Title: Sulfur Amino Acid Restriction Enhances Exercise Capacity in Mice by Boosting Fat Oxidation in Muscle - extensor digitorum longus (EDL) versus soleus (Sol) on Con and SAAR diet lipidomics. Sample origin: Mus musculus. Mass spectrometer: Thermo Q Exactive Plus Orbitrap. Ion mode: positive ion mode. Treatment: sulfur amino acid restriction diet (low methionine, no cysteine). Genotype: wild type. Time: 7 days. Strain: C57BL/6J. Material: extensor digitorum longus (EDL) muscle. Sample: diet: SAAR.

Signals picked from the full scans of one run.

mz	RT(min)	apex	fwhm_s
454.368	15.80	3.1e5	11
809.587	15.80	2.7e5	13
822.599	15.80	2.6e5	13
790.631	15.82	1.0e6	10
523.436	15.82	6.6e5	10
749.894	15.82	3.9e5	8
684.640	15.82	3.1e5	13
921.729	15.82	2.6e5	10
776.538	15.82	2.6e5	20
964.781	15.85	5.0e5	10
684.577	15.85	4.2e5	10
637.624	15.85	3.8e5	84
524.439	15.85	3.7e5	8
808.666	15.85	3.6e5	10
851.613	15.85	2.9e5	14
438.379	15.85	2.4e5	21
313.273	15.87	1.7e6	11
580.566	15.87	1.6e6	11
826.676	15.87	1.2e6	14
702.320	15.87	8.5e5	14
686.572	15.87	7.4e5	7
985.882	15.87	7.4e5	224
562.556	15.87	7.0e5	10
572.525	15.87	6.7e5	10
282.279	15.87	6.2e5	13
310.310	15.87	5.2e5	13
786.601	15.87	3.8e5	8
624.519	15.87	3.6e5	8
539.446	15.87	2.6e5	7
602.548	15.87	2.3e5	6
844.645	15.89	1.7e6	10
740.619	15.89	9.4e5	8
667.613	15.89	8.3e5	105
568.566	15.89	5.7e5	17
828.650	15.89	4.4e5	13
495.441	15.89	3.9e5	10
802.572	15.89	3.7e5	20
493.498	15.89	3.6e5	25
537.488	15.89	2.6e5	13
652.672	15.92	1.6e6	13
615.496	15.92	1.5e6	10
710.593	15.92	1.2e6	29
781.592	15.92	1.0e6	17
638.656	15.92	1.0e6	11
575.504	15.92	8.9e5	11
429.372	15.92	8.3e5	22
692.619	15.92	6.8e5	11
337.274	15.92	4.9e5	15
779.443	15.92	4.6e5	18
849.600	15.92	4.3e5	8
638.572	15.92	3.6e5	10
715.548	15.92	3.4e5	27
838.630	15.92	3.2e5	10
658.625	15.92	2.7e5	38
639.496	15.92	2.7e5	7
944.755	15.92	2.6e5	14
558.434	15.92	2.2e5	24
666.687	15.94	9.3e5	11
786.253	15.94	8.8e5	10
823.248	15.94	8.6e5	10
799.248	15.94	5.2e5	10
664.671	15.94	4.9e5	14
840.299	15.94	4.7e5	10
841.300	15.94	4.3e5	8
537.879	15.94	3.1e5	101
593.514	15.94	2.9e5	10
693.566	15.94	2.1e5	22
740.705	15.94	2.0e5	49
827.618	15.94	2.0e5	7
707.406	15.94	1.9e5	20
480.514	15.96	6.3e5	10
828.300	15.96	6.1e5	8
774.317	15.96	6.1e5	143
837.263	15.96	6.0e5	10
829.301	15.96	5.2e5	8
714.659	15.96	3.2e5	153
800.268	15.96	2.4e5	6
510.525	15.96	2.0e5	29
689.511	15.99	7.4e5	10
677.469	15.99	6.4e5	11
507.441	15.99	5.1e5	8
479.482	15.99	2.9e5	18
766.634	15.99	2.8e5	13
694.707	15.99	2.4e5	8
782.603	15.99	2.2e5	8
839.700	15.99	2.0e5	13
784.665	16.01	1.5e6	11
537.536	16.01	7.0e5	179
515.338	16.01	7.0e5	14
806.648	16.01	6.6e5	11
465.265	16.01	6.5e5	17
734.739	16.01	2.9e5	14
833.711	16.01	2.2e5	14
816.703	16.03	7.6e5	11
339.289	16.03	3.9e5	21
824.654	16.03	3.3e5	13
413.266	16.03	3.1e5	86
643.530	16.03	3.0e5	8
804.817	16.03	2.5e5	13
832.664	16.06	1.6e6	11
826.572	16.06	1.0e6	11
823.666	16.06	9.4e5	13
641.512	16.06	8.8e5	13
665.511	16.06	7.6e5	10
598.541	16.06	6.1e5	11
842.663	16.06	5.4e5	20
792.670	16.06	4.2e5	14
742.635	16.06	3.3e5	11
688.588	16.06	2.5e5	7
619.530	16.06	2.3e5	13
762.624	16.06	2.0e5	10
445.368	16.06	2.0e5	21
764.762	16.06	2.0e5	38
760.675	16.08	6.1e5	55
501.430	16.08	4.7e5	8
743.678	16.08	3.1e5	52
739.704	16.08	2.7e5	49
664.588	16.08	2.5e5	10
736.766	16.10	8.1e5	13
774.601	16.10	7.4e5	11
756.590	16.10	5.0e5	15
718.635	16.10	4.9e5	10
722.750	16.10	4.1e5	10
750.781	16.10	3.5e5	11
650.536	16.10	3.4e5	15
601.520	16.10	3.2e5	13
564.498	16.10	2.3e5	6
830.606	16.13	4.6e5	13
523.436	16.13	4.5e5	10
748.767	16.13	2.1e5	7
836.658	16.15	8.5e5	11
796.666	16.15	5.1e5	11
827.700	16.15	4.8e5	14
552.572	16.15	4.7e5	17
628.494	16.15	2.5e5	7
734.775	16.15	2.3e5	10
939.850	16.17	1.2e6	13
947.912	16.17	9.7e5	13
664.697	16.17	8.5e5	11
360.323	16.17	2.8e5	102
647.670	16.17	2.8e5	10
742.620	16.17	2.3e5	13
686.573	16.20	1.0e6	11
806.603	16.20	8.2e5	20
782.606	16.20	2.6e5	21
828.588	16.20	2.0e5	10
576.572	16.22	5.6e5	11
698.255	16.22	5.4e5	8
656.620	16.22	4.1e5	11
728.702	16.22	2.8e5	46
624.556	16.22	2.3e5	15
614.572	16.24	1.5e6	8
594.582	16.24	1.3e6	11
520.473	16.24	9.4e5	10
714.687	16.24	5.8e5	17
786.683	16.24	3.1e5	11
441.225	16.24	3.1e5	197
607.471	16.24	2.8e5	8
597.428	16.24	2.7e5	8
700.608	16.24	2.7e5	42
906.849	16.24	2.5e5	8
711.381	16.24	2.4e5	13
483.272	16.24	2.1e5	95
727.683	16.24	1.9e5	8
768.734	16.27	1.2e6	13
742.589	16.27	6.9e5	10
524.541	16.27	4.4e5	17
642.603	16.27	4.3e5	13
728.573	16.27	2.8e5	7
600.520	16.27	2.7e5	17
788.640	16.27	2.4e5	10
984.907	16.27	2.0e5	11
593.468	16.29	1.3e6	8
507.514	16.29	7.1e5	14
386.341	16.29	5.0e5	13
691.485	16.29	3.0e5	8
680.573	16.29	2.8e5	8
776.653	16.29	2.1e5	11
965.865	16.31	3.7e5	17
508.415	16.31	3.1e5	10
566.552	16.31	2.6e5	13
365.105	16.31	2.0e5	123
486.394	16.34	1.2e6	10
798.682	16.34	7.9e5	10
820.664	16.34	4.0e5	10
738.625	16.34	3.1e5	14
491.410	16.34	2.6e5	14
846.730	16.36	2.5e5	41
547.473	16.36	2.0e5	11
694.635	16.39	1.5e6	11
897.268	16.39	1.1e6	10
595.530	16.39	1.1e6	11
640.588	16.39	9.5e5	11
873.267	16.39	8.6e5	10
902.319	16.39	5.1e5	10
676.551	16.39	2.8e5	10
860.746	16.39	2.1e5	49
888.304	16.41	1.3e6	10
860.272	16.41	7.9e5	10
911.283	16.41	7.8e5	11
